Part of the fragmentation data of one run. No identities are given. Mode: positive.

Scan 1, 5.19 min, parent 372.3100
mass <- c(181.0490, 189.0535, 231.1104, 253.2118, 254.2209, 254.2456, 259.8359, 262.0831, 273.1315, 289.1496, 313.2192, 342.1657, 370.2352, 372.3123)
intensity <- c(15, 15, 15, 39, 44, 21, 23, 19, 18, 16, 17, 17, 15, 100)

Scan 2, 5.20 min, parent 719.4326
mass <- c(161.1261, 309.1760, 312.2386, 377.2138, 391.1776, 393.2269, 519.3313, 599.2970, 634.2197, 644.7271, 670.1261, 716.4234, 716.5315, 717.1906)
intensity <- c(45, 47, 46, 41, 41, 43, 43, 57, 51, 47, 49, 100, 50, 49)

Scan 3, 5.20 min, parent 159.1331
mass <- c(115.9570, 146.0842)
intensity <- c(39, 100)

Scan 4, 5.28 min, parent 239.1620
mass <- c(180.0944, 198.9764, 206.1247, 206.1476, 213.8238, 230.1585, 237.1088, 239.1637)
intensity <- c(16, 26, 35, 19, 25, 44, 23, 100)

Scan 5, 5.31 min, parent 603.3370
mass <- c(227.1262, 245.1305, 397.2220, 398.2243, 415.2301, 416.2344, 567.3181, 568.3191, 575.9070, 585.3264, 586.3325, 587.3235, 601.3293, 601.3807)
intensity <- c(51, 18, 81, 22, 100, 43, 47, 23, 21, 29, 39, 25, 21, 22)

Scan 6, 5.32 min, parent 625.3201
mass <- c(125.0967, 153.0898, 193.1111, 265.1396, 277.1355, 295.1600, 302.1758, 340.2910, 421.1723, 473.2370, 498.2745, 582.3723, 622.4177, 625.3179)
intensity <- c(15, 13, 12, 12, 12, 11, 12, 12, 14, 12, 14, 12, 12, 100)

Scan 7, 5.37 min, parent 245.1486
mass <- c(97.9893, 121.0588, 130.0938, 132.0989, 184.1442, 203.9959, 211.1695, 225.1830, 243.1219, 243.1995)
intensity <- c(71, 63, 27, 50, 100, 52, 52, 61, 52, 63)

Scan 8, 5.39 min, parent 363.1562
mass <- c(120.8508, 199.2515, 211.0999, 221.1192, 229.2355, 235.1272, 251.0830, 305.1650, 306.2437, 324.2047, 342.7366, 360.3162, 361.2216, 363.1597)
intensity <- c(100, 61, 61, 90, 74, 77, 77, 74, 77, 69, 73, 60, 73, 66)

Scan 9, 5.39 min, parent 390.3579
mass <- c(132.0920, 187.9361, 193.0834, 228.1280, 268.2628, 275.1546, 284.2906, 328.0645, 328.3241, 331.0956, 332.1284, 332.1792, 368.6784, 390.3564)
intensity <- c(32, 27, 33, 32, 32, 33, 27, 30, 54, 26, 37, 27, 28, 100)

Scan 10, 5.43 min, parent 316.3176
mass <- c(97.9026, 159.9763, 186.9879, 199.9994, 215.1031, 227.9297, 242.1671, 254.2463, 298.3069, 298.9190, 313.3153, 314.1895, 314.3659, 316.3217)
intensity <- c(10, 13, 11, 11, 17, 15, 11, 11, 12, 11, 11, 11, 14, 100)

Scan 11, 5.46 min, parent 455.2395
mass <- c(104.1042, 137.0973, 205.1943, 226.1306, 255.2182, 265.1753, 290.1895, 317.1277, 367.3385, 405.1428, 433.8243, 437.3255, 452.2791, 455.2377)
intensity <- c(24, 27, 21, 27, 22, 23, 21, 23, 21, 22, 23, 24, 20, 100)

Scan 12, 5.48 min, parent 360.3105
mass <- c(94.9732, 132.0989, 154.9025, 187.7861, 205.0119, 209.0492, 219.0997, 255.1991, 257.2505, 273.1908, 280.2651, 322.2943, 341.2278, 360.3089)
intensity <- c(18, 22, 18, 21, 20, 22, 17, 20, 15, 26, 20, 19, 18, 100)

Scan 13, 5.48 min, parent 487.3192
mass <- c(127.0699, 221.1429, 240.1861, 265.8823, 333.1739, 387.2242, 387.6551, 390.2847, 397.0324, 440.2393, 446.1044, 467.3033, 471.2391, 487.3253)
intensity <- c(24, 20, 22, 21, 19, 27, 22, 34, 23, 19, 21, 24, 30, 100)

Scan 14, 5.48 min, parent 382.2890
mass <- c(105.0709, 132.0966, 162.9907, 189.9796, 251.0862, 272.0604, 302.1689, 302.9408, 343.1273, 363.2498, 365.2224, 380.3162, 380.6772, 382.2910)
intensity <- c(25, 22, 18, 22, 19, 25, 19, 25, 19, 19, 26, 22, 19, 100)

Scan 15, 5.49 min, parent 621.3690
mass <- c(135.0729, 227.1222, 337.1121, 347.0755, 394.2498, 399.2322, 427.7815, 430.2635, 451.0526, 541.7112, 577.7759, 586.3266, 618.3509, 619.3980)
intensity <- c(58, 68, 74, 67, 60, 61, 63, 64, 71, 64, 69, 100, 82, 61)

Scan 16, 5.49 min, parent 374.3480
mass <- c(165.1344, 178.1633, 190.1030, 201.1268, 216.0791, 258.1514, 267.1949, 269.2759, 279.2233, 289.9082, 326.1175, 333.6608, 338.1103, 347.1794)
intensity <- c(76, 76, 78, 83, 100, 97, 95, 81, 83, 86, 79, 88, 83, 88)

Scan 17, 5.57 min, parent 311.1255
mass <- c(133.1049, 142.9359, 144.9281, 223.0765, 255.2371, 266.1580, 268.2596, 269.2675, 275.1974, 276.1953, 291.2004, 309.1304, 309.1654, 311.1258)
intensity <- c(17, 51, 16, 16, 16, 16, 16, 17, 18, 17, 18, 15, 16, 100)

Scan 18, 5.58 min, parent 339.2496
mass <- c(109.0698, 159.0839, 178.0357, 208.1437, 275.1578, 281.1685, 299.1685, 305.1093, 306.1043, 330.1547, 337.1023, 337.1610, 337.2279, 339.2520)
intensity <- c(7, 6, 8, 7, 7, 7, 6, 6, 7, 6, 100, 10, 6, 22)

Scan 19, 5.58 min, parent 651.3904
mass <- c(136.9216, 177.0864, 245.1366, 275.9242, 337.0976, 338.0991, 339.2564, 379.2146, 434.2469, 483.4561, 535.3702, 549.3056, 605.4460, 651.3820)
intensity <- c(47, 30, 28, 33, 100, 27, 30, 27, 32, 35, 28, 32, 29, 51)

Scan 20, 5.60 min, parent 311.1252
mass <- c(99.0402, 112.1528, 117.0655, 124.9343, 125.0968, 142.9345, 154.9966, 161.0883, 165.1319, 188.0860, 203.1441, 219.0173, 283.7038, 311.1259)
intensity <- c(13, 10, 10, 9, 16, 19, 12, 11, 12, 14, 10, 10, 16, 100)

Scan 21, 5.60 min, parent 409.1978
mass <- c(115.9571, 142.9316, 177.0838, 201.9325, 245.1804, 290.1692, 291.2278, 321.1443, 384.1524, 386.6958, 396.7074, 407.1360, 407.2806, 409.1977)
intensity <- c(21, 20, 15, 17, 18, 17, 13, 18, 13, 18, 22, 15, 15, 100)

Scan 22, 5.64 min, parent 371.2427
mass <- c(82.0135, 143.1179, 159.0789, 183.9578, 189.1165, 227.1252, 228.1250, 231.7431, 255.2302, 268.2627, 340.1038, 348.3409, 369.2732, 371.2420)
intensity <- c(23, 19, 21, 18, 20, 19, 19, 19, 47, 18, 23, 21, 39, 100)

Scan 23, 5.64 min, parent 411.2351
mass <- c(123.0374, 123.0816, 125.0923, 149.0175, 169.0910, 187.0994, 246.0973, 313.0969, 369.1524, 390.0802, 391.1540, 392.2016, 409.2117, 411.2331)
intensity <- c(13, 15, 15, 13, 13, 15, 15, 18, 15, 15, 14, 14, 14, 100)

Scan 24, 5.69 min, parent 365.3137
mass <- c(151.0137, 157.0997, 207.1631, 217.0308, 247.1380, 248.0461, 249.1411, 265.1850, 285.1267, 285.1939, 344.2192, 345.2723, 363.2104, 365.3135)
intensity <- c(20, 22, 18, 27, 19, 31, 22, 23, 18, 20, 19, 16, 37, 100)

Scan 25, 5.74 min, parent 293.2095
mass <- c(84.0864, 123.8577, 151.1057, 155.1080, 158.2066, 160.0442, 160.1319, 172.9452, 232.1431, 235.0844, 235.1210, 236.0740, 247.1692, 275.0984)
intensity <- c(22, 26, 49, 22, 22, 29, 100, 24, 25, 23, 26, 24, 27, 25)

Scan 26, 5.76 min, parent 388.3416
mass <- c(218.2082, 269.2472, 270.2433, 297.0161, 303.1350, 313.1958, 316.8834, 340.1775, 355.1562, 362.1358, 367.7050, 385.2650, 386.3395, 388.3418)
intensity <- c(5, 28, 11, 6, 5, 6, 5, 5, 5, 7, 5, 8, 6, 100)

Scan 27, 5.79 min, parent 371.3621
mass <- c(132.0989, 140.1450, 179.1714, 268.2498, 281.2420, 282.2775, 283.2802, 284.0289, 284.2838, 287.9901, 306.1845, 321.0343, 369.4163, 371.3605)
intensity <- c(12, 14, 12, 11, 12, 100, 47, 11, 11, 10, 11, 11, 10, 47)

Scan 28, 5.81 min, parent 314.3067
mass <- c(133.9902, 149.0563, 180.1877, 208.8132, 254.2048, 272.1226, 272.9341, 282.1002, 288.8754, 292.0908, 295.1564, 296.3005, 298.2964, 311.1806)
intensity <- c(69, 63, 69, 62, 77, 67, 58, 70, 62, 59, 73, 100, 58, 71)

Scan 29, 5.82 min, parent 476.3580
mass <- c(205.1302, 215.1270, 258.1161, 289.1596, 303.2420, 303.2871, 327.1387, 383.2127, 425.2659, 456.2827, 456.3465, 473.2961, 474.3239, 476.3578)
intensity <- c(48, 50, 47, 59, 47, 51, 49, 55, 55, 89, 90, 52, 47, 100)

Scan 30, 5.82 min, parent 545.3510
mass <- c(95.9882, 173.0786, 303.1970, 308.3716, 325.1943, 364.2401, 379.1952, 401.2584, 402.1279, 438.1871, 487.0243, 542.3272, 543.3204, 543.8064)
intensity <- c(89, 74, 73, 73, 71, 82, 82, 85, 77, 92, 74, 79, 100, 97)

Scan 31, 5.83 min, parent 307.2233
mass <- c(91.0522, 99.1056, 111.0785, 119.0115, 123.1126, 126.0937, 144.0957, 195.0991, 205.1060, 225.1353, 263.1894, 290.9019, 305.3035, 307.2238)
intensity <- c(25, 21, 29, 24, 29, 29, 34, 24, 22, 24, 23, 28, 100, 69)

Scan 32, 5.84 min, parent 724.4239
mass <- c(126.0960, 209.1500, 372.1717, 403.2625, 459.0206, 481.3018, 558.2694, 607.9807, 699.4014, 705.4667, 712.5779, 713.7471, 722.9155, 724.4160)
intensity <- c(29, 28, 29, 29, 31, 31, 29, 36, 38, 31, 37, 28, 31, 100)

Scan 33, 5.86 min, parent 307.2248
mass <- c(133.0590, 163.1483, 166.9371, 175.1190, 193.1191, 193.1499, 205.1886, 216.0382, 228.1702, 244.1096, 291.1972, 293.1497, 305.1499, 305.2972)
intensity <- c(56, 70, 63, 82, 100, 80, 70, 59, 62, 63, 56, 65, 82, 91)

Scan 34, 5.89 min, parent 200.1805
mass <- c(128.1008, 142.1173, 156.1359, 156.9451, 158.0765, 158.1641, 171.0921, 173.8073, 182.9174, 200.1812)
intensity <- c(15, 13, 14, 15, 16, 4, 13, 12, 3, 100)

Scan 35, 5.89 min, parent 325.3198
mass <- c(92.0213, 139.1085, 139.1273, 141.0948, 155.1056, 171.0088, 203.0958, 235.8815, 243.1435, 267.1819, 267.2696, 281.2920, 305.8085, 325.3190)
intensity <- c(8, 7, 8, 17, 7, 8, 9, 7, 8, 9, 9, 24, 8, 100)

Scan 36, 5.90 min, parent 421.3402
mass <- c(174.2036, 190.0425, 191.1140, 249.1473, 273.1807, 296.3039, 315.1495, 339.7037, 377.1982, 392.1974, 398.8026, 419.2384, 419.2759, 421.3386)
intensity <- c(9, 11, 9, 9, 9, 22, 10, 9, 10, 10, 11, 9, 12, 100)

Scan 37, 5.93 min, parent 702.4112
mass <- c(107.0795, 227.2022, 297.1049, 426.1405, 498.9897, 517.7668, 549.2728, 584.6890, 594.0032, 619.3578, 658.3909, 681.7201, 699.9329, 702.4063)
intensity <- c(30, 38, 30, 30, 40, 33, 32, 42, 32, 36, 33, 42, 38, 100)

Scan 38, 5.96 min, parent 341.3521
mass <- c(163.0795, 178.1339, 197.1752, 228.2090, 229.1962, 238.9661, 241.2449, 283.2880, 296.2872, 297.2971, 298.2964, 312.2276, 326.8976, 341.3517)
intensity <- c(8, 11, 9, 8, 8, 8, 10, 11, 17, 10, 8, 10, 8, 100)

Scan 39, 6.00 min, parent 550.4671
mass <- c(145.0961, 160.1174, 227.1224, 246.1443, 288.1423, 400.3809, 425.2214, 443.2679, 476.1467, 479.3437, 489.4391, 547.3220, 547.3631, 550.4680)
intensity <- c(9, 9, 10, 11, 12, 10, 11, 9, 11, 9, 10, 19, 14, 100)

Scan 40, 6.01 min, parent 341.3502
mass <- c(105.0322, 106.9088, 165.0297, 219.1352, 234.1519, 241.2298, 267.2276, 273.2173, 295.2012, 296.2874, 297.3009, 304.2379, 339.2568, 341.3489)
intensity <- c(15, 14, 19, 9, 11, 14, 12, 10, 15, 19, 13, 12, 17, 100)

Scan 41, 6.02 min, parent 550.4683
mass <- c(114.0865, 123.9753, 163.0721, 237.0752, 268.2891, 280.3086, 312.3239, 325.9775, 444.4250, 478.2855, 495.3828, 547.3647, 548.3442, 550.4689)
intensity <- c(8, 9, 10, 7, 7, 8, 7, 8, 10, 7, 7, 12, 7, 100)

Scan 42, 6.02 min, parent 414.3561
mass <- c(114.0853, 146.9067, 163.1026, 181.0893, 245.9477, 277.9513, 295.2666, 296.2654, 301.1944, 317.0920, 355.1461, 411.7953, 412.6842, 414.3584)
intensity <- c(12, 11, 11, 11, 12, 12, 29, 16, 11, 11, 19, 12, 11, 100)

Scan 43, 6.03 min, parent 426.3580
mass <- c(109.0996, 294.2480, 307.2693, 308.2803, 322.3074, 322.3516, 323.3178, 332.1179, 346.1680, 358.1515, 423.9256, 424.2822, 424.7127, 426.3550)
intensity <- c(8, 8, 20, 9, 36, 8, 23, 8, 8, 9, 8, 8, 8, 100)

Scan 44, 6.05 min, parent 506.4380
mass <- c(127.9058, 153.1170, 223.0470, 237.1474, 312.3230, 316.2389, 319.1866, 404.7785, 411.2140, 466.1685, 503.3607, 504.2663, 504.4302, 506.4377)
intensity <- c(27, 31, 28, 27, 27, 29, 24, 25, 24, 28, 33, 25, 62, 100)

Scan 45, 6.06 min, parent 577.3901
mass <- c(194.8129, 277.1324, 295.1396, 490.2670, 499.3060, 503.7849, 507.3153, 511.3574, 516.1883, 532.9975, 544.2666, 557.2590, 575.3965, 577.3912)
intensity <- c(27, 36, 25, 25, 26, 31, 29, 31, 33, 26, 33, 31, 31, 100)

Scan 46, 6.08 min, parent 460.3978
mass <- c(130.0847, 145.1080, 151.0529, 205.1687, 303.9116, 311.3144, 324.3304, 399.1529, 400.2470, 412.3729, 413.2746, 437.1842, 457.7509, 460.3983)
intensity <- c(11, 13, 10, 12, 10, 11, 10, 10, 11, 10, 15, 13, 10, 100)

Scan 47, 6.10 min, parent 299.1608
mass <- c(139.0805, 167.0992, 214.1557, 223.9395, 234.0879, 238.9787, 243.7336, 257.2403, 258.1356, 258.2539, 272.2772, 278.2433, 284.2639, 299.1637)
intensity <- c(7, 8, 6, 9, 11, 11, 10, 8, 8, 6, 10, 10, 14, 100)

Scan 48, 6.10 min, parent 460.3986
mass <- c(124.8943, 132.0944, 133.0958, 242.1672, 259.1245, 293.2077, 294.1388, 315.2170, 325.3383, 343.2528, 354.1780, 403.3624, 414.2015, 460.4008)
intensity <- c(13, 14, 14, 14, 12, 13, 20, 16, 12, 16, 18, 14, 16, 100)

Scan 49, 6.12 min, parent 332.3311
mass <- c(105.0362, 119.0853, 123.8844, 202.0055, 227.0563, 239.2248, 253.2066, 264.9518, 290.1895, 330.2128, 330.3177, 332.3336)
intensity <- c(19, 19, 17, 21, 17, 27, 18, 10, 19, 15, 20, 100)

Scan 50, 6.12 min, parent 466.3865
mass <- c(119.0831, 210.9584, 212.1306, 253.0704, 268.2922, 287.8078, 313.1463, 383.0961, 383.1468, 397.2982, 398.2309, 460.2279, 463.1055, 466.3835)
intensity <- c(19, 15, 19, 16, 16, 18, 17, 15, 15, 17, 15, 25, 15, 100)

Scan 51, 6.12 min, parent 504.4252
mass <- c(180.0783, 196.1345, 206.0161, 343.7727, 372.8976, 412.6719, 414.1609, 437.0260, 449.8025, 485.3521, 491.9956, 494.0326, 502.3966, 504.4211)
intensity <- c(21, 25, 24, 24, 26, 22, 27, 20, 32, 41, 23, 25, 23, 100)

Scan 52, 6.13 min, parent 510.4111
mass <- c(131.0830, 139.0663, 149.0904, 184.0929, 192.9535, 240.9578, 314.2213, 337.3058, 343.2637, 394.1945, 442.1413, 457.3719, 474.3590, 508.3331)
intensity <- c(82, 79, 77, 77, 80, 100, 89, 89, 79, 91, 77, 98, 84, 84)

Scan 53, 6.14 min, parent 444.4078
mass <- c(146.1212, 153.0157, 161.0628, 262.0667, 283.2812, 305.7003, 330.0967, 338.3484, 339.3332, 347.2271, 368.6552, 397.1906, 442.7477, 444.4051)
intensity <- c(21, 19, 16, 16, 17, 16, 16, 15, 17, 18, 16, 16, 16, 100)

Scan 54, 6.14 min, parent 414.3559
mass <- c(95.0817, 119.0156, 150.1320, 273.1773, 281.2150, 295.2647, 296.2509, 310.2123, 343.6985, 357.1498, 371.2235, 381.6558, 412.7361, 414.3575)
intensity <- c(13, 16, 12, 13, 13, 17, 12, 13, 16, 13, 16, 12, 13, 100)

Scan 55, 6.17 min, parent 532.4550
mass <- c(102.0919, 132.0988, 199.1249, 225.0186, 231.1798, 269.1793, 305.1718, 362.1012, 374.1934, 427.1557, 439.2082, 484.5505, 490.1694, 532.4525)
intensity <- c(13, 13, 13, 17, 12, 12, 12, 13, 13, 13, 13, 14, 17, 100)

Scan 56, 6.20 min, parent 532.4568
mass <- c(107.0795, 121.1047, 193.1165, 222.2301, 227.1821, 233.0596, 237.1423, 243.2086, 367.3535, 382.3717, 389.2276, 451.1875, 530.3726, 532.4576)
intensity <- c(12, 9, 10, 11, 10, 10, 12, 10, 9, 11, 11, 11, 10, 100)

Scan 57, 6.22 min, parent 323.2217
mass <- c(119.0700, 125.1034, 137.0227, 144.9881, 165.1523, 177.0944, 193.1913, 281.2988, 284.0054, 285.2854, 289.1801, 297.1394, 321.2436, 323.2217)
intensity <- c(31, 38, 27, 41, 34, 31, 43, 31, 47, 40, 30, 27, 100, 45)

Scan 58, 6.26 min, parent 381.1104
mass <- c(107.0858, 139.0687, 164.9709, 208.9918, 237.1671, 238.1488, 295.2696, 297.2494, 298.1181, 336.1447, 339.1945, 363.2576, 379.2325, 381.1115)
intensity <- c(47, 29, 37, 41, 48, 43, 30, 44, 50, 31, 32, 36, 52, 100)

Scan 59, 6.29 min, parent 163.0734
mass <- c(99.0242, 101.9849, 105.0293, 106.0318, 144.9928, 145.0706, 146.0954, 161.1067, 163.0748)
intensity <- c(23, 23, 42, 23, 23, 23, 28, 47, 100)

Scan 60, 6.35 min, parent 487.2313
mass <- c(133.0773, 222.9857, 227.8605, 257.2121, 294.7361, 301.0283, 365.1539, 383.1469, 402.3875, 406.1683, 424.1817, 431.1341, 453.3460, 487.2309)
intensity <- c(10, 17, 10, 9, 9, 9, 10, 13, 9, 10, 12, 9, 9, 100)

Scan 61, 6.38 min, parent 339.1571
mass <- c(116.0600, 123.8512, 134.9943, 142.9442, 156.1011, 245.0495, 297.2321, 303.2700, 308.3683, 321.3232, 335.1966, 337.2546, 337.2875, 339.1539)
intensity <- c(12, 15, 10, 10, 15, 9, 11, 9, 12, 14, 10, 10, 12, 100)

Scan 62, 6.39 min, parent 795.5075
mass <- c(161.1994, 179.0942, 254.1384, 283.2596, 285.1099, 294.8285, 471.3471, 504.3015, 726.2150, 774.2850, 793.2940, 793.3949, 793.4510, 795.5067)
intensity <- c(47, 43, 56, 68, 53, 61, 48, 58, 59, 56, 47, 43, 43, 100)

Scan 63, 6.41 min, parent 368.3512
mass <- c(91.0522, 109.0949, 249.8927, 285.1303, 297.1671, 301.1373, 310.3090, 320.7245, 326.7074, 327.1979, 349.6945, 350.1077, 366.1428, 368.3489)
intensity <- c(25, 46, 26, 23, 24, 23, 40, 28, 28, 55, 29, 26, 24, 100)

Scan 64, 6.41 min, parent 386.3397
mass <- c(115.0482, 131.0846, 135.1124, 247.1320, 282.2801, 283.2602, 310.3032, 334.1411, 342.1219, 343.3276, 344.3254, 357.1919, 384.3530, 384.4102)
intensity <- c(45, 55, 37, 37, 55, 72, 41, 38, 40, 57, 55, 45, 100, 38)

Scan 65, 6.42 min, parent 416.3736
mass <- c(99.9693, 175.0769, 181.8264, 283.1342, 297.2789, 298.2784, 317.1596, 326.8295, 327.1714, 336.1373, 351.1528, 376.1673, 414.3621, 416.3726)
intensity <- c(3, 3, 2, 2, 36, 13, 3, 2, 3, 2, 3, 2, 3, 100)

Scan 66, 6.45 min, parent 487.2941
mass <- c(146.0925, 239.1490, 287.1431, 301.1458, 301.2815, 365.1395, 365.1657, 384.2187, 407.3373, 430.7873, 470.3971, 485.2815, 485.3253, 485.7887)
intensity <- c(12, 21, 11, 11, 11, 12, 12, 14, 100, 12, 11, 23, 14, 13)

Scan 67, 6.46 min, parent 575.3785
mass <- c(142.9346, 146.0684, 210.1180, 229.2084, 251.1745, 301.1407, 303.1417, 376.2019, 379.2768, 397.7227, 479.2169, 572.2928, 573.3981, 575.3713)
intensity <- c(14, 13, 19, 14, 14, 100, 12, 12, 12, 15, 13, 12, 15, 57)

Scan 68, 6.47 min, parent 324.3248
mass <- c(110.1512, 146.0684, 175.0136, 186.2212, 210.9930, 254.0971, 263.1828, 265.2822, 267.2631, 267.2924, 285.2725, 303.1729, 307.2614, 324.3256)
intensity <- c(11, 9, 8, 14, 7, 12, 12, 9, 8, 14, 10, 10, 9, 100)

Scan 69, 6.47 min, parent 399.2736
mass <- c(115.1036, 133.8475, 207.1086, 270.3202, 283.2695, 294.1829, 296.2824, 308.6653, 309.2779, 311.3125, 319.2966, 351.2886, 357.6656, 399.2710)
intensity <- c(15, 16, 17, 15, 23, 17, 14, 22, 35, 15, 17, 16, 16, 100)

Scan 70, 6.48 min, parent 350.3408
mass <- c(137.0623, 153.1316, 183.1463, 197.1634, 213.0416, 238.0750, 309.3275, 314.2635, 329.6849, 333.3009, 335.3458, 335.9036, 337.7407, 350.3407)
intensity <- c(17, 17, 15, 15, 16, 16, 30, 17, 24, 17, 16, 22, 17, 100)

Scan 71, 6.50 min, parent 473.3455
mass <- c(155.0980, 180.0861, 197.0634, 306.0867, 307.1216, 325.3270, 372.6627, 411.3182, 429.3011, 433.1526, 453.3457, 456.3548, 466.7565, 473.3443)
intensity <- c(30, 21, 27, 23, 21, 23, 25, 29, 24, 26, 27, 22, 22, 100)

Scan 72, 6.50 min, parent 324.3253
mass <- c(77.9170, 125.0877, 157.0347, 157.0696, 164.9246, 177.1657, 267.1555, 267.2596, 285.1734, 285.2675, 288.2330, 302.8435, 308.2561, 324.3258)
intensity <- c(20, 21, 14, 22, 16, 28, 21, 11, 17, 17, 33, 27, 20, 100)

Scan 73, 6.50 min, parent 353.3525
mass <- c(125.1033, 160.1347, 203.2375, 211.1720, 218.1755, 233.1234, 281.2517, 293.1630, 309.3240, 310.3340, 312.1571, 336.2134, 351.2899, 353.3515)
intensity <- c(10, 9, 8, 10, 9, 8, 9, 8, 23, 20, 8, 8, 11, 100)

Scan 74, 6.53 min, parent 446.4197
mass <- c(177.1102, 190.1441, 202.9569, 205.1344, 273.9807, 296.3338, 323.0269, 334.0934, 340.3568, 351.2066, 364.0618, 383.1506, 391.3468, 446.4176)
intensity <- c(11, 8, 8, 9, 8, 9, 8, 9, 13, 11, 9, 17, 10, 100)

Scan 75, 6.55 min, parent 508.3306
mass <- c(121.0654, 142.0652, 155.0647, 259.1052, 279.2000, 309.2784, 310.3074, 321.6801, 345.2872, 430.3786, 505.3026, 506.2996, 506.4388, 508.3299)
intensity <- c(13, 12, 11, 11, 15, 38, 13, 14, 12, 11, 12, 11, 26, 100)

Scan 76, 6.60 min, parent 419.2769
mass <- c(217.1275, 277.2016, 283.2603, 284.2644, 290.0537, 333.1591, 341.2607, 354.2451, 361.4313, 403.2621, 407.2321, 416.3726, 417.3804, 419.2751)
intensity <- c(2, 2, 8, 3, 2, 4, 3, 2, 3, 3, 3, 8, 14, 100)

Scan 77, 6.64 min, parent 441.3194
mass <- c(133.0796, 161.1311, 165.9665, 188.0970, 227.1275, 271.2076, 272.1949, 309.2746, 315.1732, 316.1835, 402.1240, 426.3378, 438.3527, 439.3584)
intensity <- c(31, 36, 33, 37, 33, 43, 31, 77, 56, 45, 35, 38, 100, 81)

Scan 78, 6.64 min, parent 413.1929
mass <- c(114.0893, 189.1274, 277.6923, 283.2634, 297.2868, 311.2972, 333.3000, 354.3275, 356.2330, 361.2195, 369.2708, 406.0524, 411.3596, 413.1945)
intensity <- c(20, 22, 19, 34, 19, 64, 21, 21, 21, 21, 23, 21, 26, 100)

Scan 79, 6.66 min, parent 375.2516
mass <- c(106.0810, 160.9013, 174.0934, 183.0520, 259.1498, 281.2486, 294.9274, 312.3297, 332.7016, 372.3365, 373.1971, 373.3515, 373.3991, 375.2484)
intensity <- c(10, 9, 9, 12, 13, 9, 13, 10, 13, 24, 11, 26, 10, 100)

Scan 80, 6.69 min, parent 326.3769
mass <- c(158.9911, 185.0174, 186.2213, 197.9754, 205.1942, 218.1052, 247.2381, 265.1461, 268.2628, 283.2648, 283.9484, 285.2796, 311.2932, 326.3780)
intensity <- c(11, 10, 12, 14, 15, 13, 10, 11, 10, 11, 9, 9, 13, 100)

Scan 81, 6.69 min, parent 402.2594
mass <- c(133.0826, 173.0787, 273.1644, 283.2578, 284.2774, 318.1988, 340.3506, 363.3067, 383.3766, 399.2414, 399.3076, 400.3128, 400.3680, 402.2602)
intensity <- c(12, 10, 10, 26, 10, 10, 12, 12, 11, 11, 26, 12, 15, 100)

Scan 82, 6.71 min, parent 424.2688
mass <- c(166.0872, 175.0928, 226.2206, 229.2142, 236.2333, 312.1683, 315.2807, 324.3221, 339.1432, 381.7110, 385.1812, 386.1806, 421.3468, 422.1860)
intensity <- c(31, 28, 24, 27, 30, 27, 29, 56, 27, 31, 100, 47, 34, 26)

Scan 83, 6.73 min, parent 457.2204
mass <- c(124.8943, 142.9333, 158.0240, 195.1186, 195.1436, 377.3145, 379.1607, 397.2150, 414.2703, 417.4479, 420.3193, 441.3425, 454.7881, 457.2180)
intensity <- c(11, 13, 14, 14, 16, 13, 17, 12, 12, 14, 12, 12, 12, 100)

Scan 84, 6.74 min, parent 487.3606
mass <- c(155.0611, 156.0788, 173.0710, 190.1223, 417.7366, 453.2701, 461.7833, 467.1915, 467.2930, 469.4051, 470.3541, 475.2697, 485.3476, 487.3625)
intensity <- c(9, 8, 8, 9, 10, 8, 8, 9, 9, 9, 8, 9, 8, 100)

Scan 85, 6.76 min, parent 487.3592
mass <- c(103.0024, 114.0555, 188.1052, 287.7976, 362.3248, 407.2217, 425.3523, 426.3502, 461.2614, 477.4628, 485.2913, 485.3351, 485.7953, 487.3603)
intensity <- c(8, 7, 8, 10, 8, 9, 8, 8, 9, 10, 12, 10, 9, 100)

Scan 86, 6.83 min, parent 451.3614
mass <- c(79.0188, 133.0795, 177.1127, 195.0960, 195.1183, 221.1367, 283.2075, 304.1748, 341.2607, 357.1836, 385.1862, 385.2895, 435.3338, 451.3618)
intensity <- c(33, 24, 28, 28, 27, 32, 26, 26, 26, 32, 24, 27, 24, 100)

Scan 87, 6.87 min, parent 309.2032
mass <- c(96.0117, 99.9434, 111.1121, 150.0592, 221.1489, 253.2150, 261.2142, 271.2406, 289.1363, 291.1804, 293.0749, 305.7462, 307.1499, 309.2011)
intensity <- c(11, 14, 15, 12, 9, 16, 10, 6, 12, 5, 15, 8, 14, 100)

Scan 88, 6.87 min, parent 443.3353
mass <- c(145.0960, 149.1294, 248.2877, 261.1306, 274.1292, 309.2783, 383.1776, 385.3276, 413.7805, 423.3307, 425.3331, 441.3155, 441.7704, 443.3341)
intensity <- c(5, 4, 5, 4, 5, 8, 4, 4, 4, 5, 5, 5, 4, 100)

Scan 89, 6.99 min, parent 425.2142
mass <- c(110.0426, 133.0957, 153.0898, 256.2397, 264.1523, 321.2019, 339.1576, 341.2094, 365.1791, 383.2012, 407.2203, 423.2004, 423.2749, 425.2144)
intensity <- c(7, 8, 8, 9, 8, 8, 8, 7, 9, 8, 8, 8, 8, 100)

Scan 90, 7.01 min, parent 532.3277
mass <- c(102.0889, 133.0819, 151.0749, 155.0511, 261.2010, 311.2924, 313.2025, 368.1971, 408.3364, 409.3499, 506.8040, 509.6214, 529.3460, 532.3274)
intensity <- c(11, 13, 11, 11, 11, 43, 11, 13, 11, 11, 11, 15, 17, 100)

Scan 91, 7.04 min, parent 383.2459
mass <- c(100.0667, 107.0669, 123.0794, 128.1557, 136.0066, 145.0983, 187.0295, 191.0536, 201.0731, 293.1667, 302.2830, 303.2868, 304.2931, 381.3136)
intensity <- c(20, 100, 22, 20, 21, 23, 46, 26, 31, 21, 23, 26, 20, 23)

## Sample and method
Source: Homo sapiens
Acquired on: maXis
Preparation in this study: Moist swabs (50% ethanol), extracted in ethanol-water (1:1); reverse-phase C18 LC, ESI positive, Bruker maXis Impact MS/MS.
Extract: ethanol-water (1:1)
Material: skin swab
Clinical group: healthy
Method: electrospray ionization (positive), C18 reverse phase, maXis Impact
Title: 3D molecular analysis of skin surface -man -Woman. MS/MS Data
